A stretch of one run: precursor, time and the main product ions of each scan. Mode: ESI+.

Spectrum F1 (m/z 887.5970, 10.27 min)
mz,intensity
591.2598,16
592.2649,6
607.2521,5
608.2596,17
609.2700,100
610.2728,38
611.2759,9
853.4733,3
869.5602,2

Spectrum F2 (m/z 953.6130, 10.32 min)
mz,intensity
952.5628,2
953.4869,1
953.5804,100
953.6740,6

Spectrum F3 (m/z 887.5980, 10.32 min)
mz,intensity
591.2604,16
592.2648,6
607.2545,5
608.2605,19
609.2717,100
610.2744,38
611.2758,8
773.4122,2
853.4757,3
869.5590,3

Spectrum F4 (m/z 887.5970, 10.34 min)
mz,intensity
591.2590,14
592.2624,5
607.2548,4
608.2601,20
609.2708,100
610.2744,37
611.2736,8
853.4731,3
869.5559,2

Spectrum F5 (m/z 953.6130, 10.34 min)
mz,intensity
952.5670,5
952.6611,1
953.4814,1
953.5794,100
953.6768,12

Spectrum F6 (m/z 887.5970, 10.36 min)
mz,intensity
429.0875,2
591.2608,15
592.2634,7
607.2536,7
608.2610,22
609.2708,100
610.2731,41
611.2755,9
853.4737,3
869.5565,3

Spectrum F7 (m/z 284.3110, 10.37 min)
mz,intensity
240.2304,70
268.9786,100

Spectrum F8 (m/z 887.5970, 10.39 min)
mz,intensity
355.0703,2
591.2607,16
592.2634,6
607.2568,7
608.2617,24
609.2703,100
610.2740,41
611.2737,9
853.4756,3
869.5558,3

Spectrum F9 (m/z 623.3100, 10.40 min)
mz,intensity
133.0877,2
545.2553,28
546.2563,9
573.2515,6
591.2571,4
594.2770,12
595.2841,3
605.2751,100
606.2784,47
607.2858,10

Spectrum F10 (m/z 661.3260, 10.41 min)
mz,intensity
473.2346,4
515.2448,31
516.2483,11
547.2708,8
551.3286,5
575.2661,100
576.2697,40
577.2711,9
601.2805,6
607.3911,7

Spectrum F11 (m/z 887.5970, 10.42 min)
mz,intensity
355.0703,3
429.0901,2
591.2607,17
592.2660,6
607.2534,8
608.2593,25
609.2711,100
610.2733,39
611.2747,10
853.4830,3

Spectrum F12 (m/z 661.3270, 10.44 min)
mz,intensity
473.2338,4
515.2451,30
516.2487,12
547.2709,6
548.2736,3
575.2663,100
576.2697,40
577.2726,9
601.2814,6
607.3912,4

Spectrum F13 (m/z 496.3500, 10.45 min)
mz,intensity
496.3303,100
496.3949,3
496.8316,53

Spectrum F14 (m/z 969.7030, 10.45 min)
mz,intensity
969.5690,2
969.6694,100
969.7587,3

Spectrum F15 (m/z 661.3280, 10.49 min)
mz,intensity
515.2462,29
516.2502,12
551.3287,21
552.3284,7
575.2654,100
576.2690,39
577.2698,7
601.2825,7
607.3930,31
608.3945,11

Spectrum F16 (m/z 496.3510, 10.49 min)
mz,intensity
129.0560,21
371.1648,100
401.2297,20
455.3065,18
455.3290,14
457.2950,24
457.3333,30

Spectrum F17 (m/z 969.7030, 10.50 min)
mz,intensity
842.4783,18
883.4908,32
883.5314,14
883.6131,100
883.6496,30
884.5043,22
884.6290,53
953.5703,22
954.5714,17

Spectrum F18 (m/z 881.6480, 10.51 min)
mz,intensity
607.2564,100

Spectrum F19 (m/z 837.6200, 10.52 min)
mz,intensity
613.4811,100

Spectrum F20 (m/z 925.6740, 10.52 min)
mz,intensity
371.1008,80
429.0890,46
839.6041,100
840.5987,52

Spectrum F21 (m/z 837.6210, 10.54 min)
mz,intensity
613.4800,100

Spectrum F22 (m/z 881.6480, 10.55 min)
mz,intensity
607.2565,100
795.5672,13
796.5513,21

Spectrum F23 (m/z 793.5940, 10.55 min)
mz,intensity
184.0738,93
778.5352,100

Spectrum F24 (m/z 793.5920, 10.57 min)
mz,intensity
184.0733,90
778.5386,100

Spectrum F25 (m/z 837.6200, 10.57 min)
mz,intensity
613.4802,100
614.4800,39

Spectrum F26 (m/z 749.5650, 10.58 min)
mz,intensity
749.4536,1
749.5383,100
749.6202,3

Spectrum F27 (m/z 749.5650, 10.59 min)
mz,intensity
749.4523,1
749.5387,100
749.6213,3

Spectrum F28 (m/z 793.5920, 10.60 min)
mz,intensity
184.0737,96
778.5376,100
779.5385,24

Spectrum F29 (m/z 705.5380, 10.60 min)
mz,intensity
607.3912,62
663.4525,100

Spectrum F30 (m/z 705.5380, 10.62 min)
mz,intensity
663.4557,100

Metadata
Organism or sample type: Camellia sinensis
Material: green tea
Dataset: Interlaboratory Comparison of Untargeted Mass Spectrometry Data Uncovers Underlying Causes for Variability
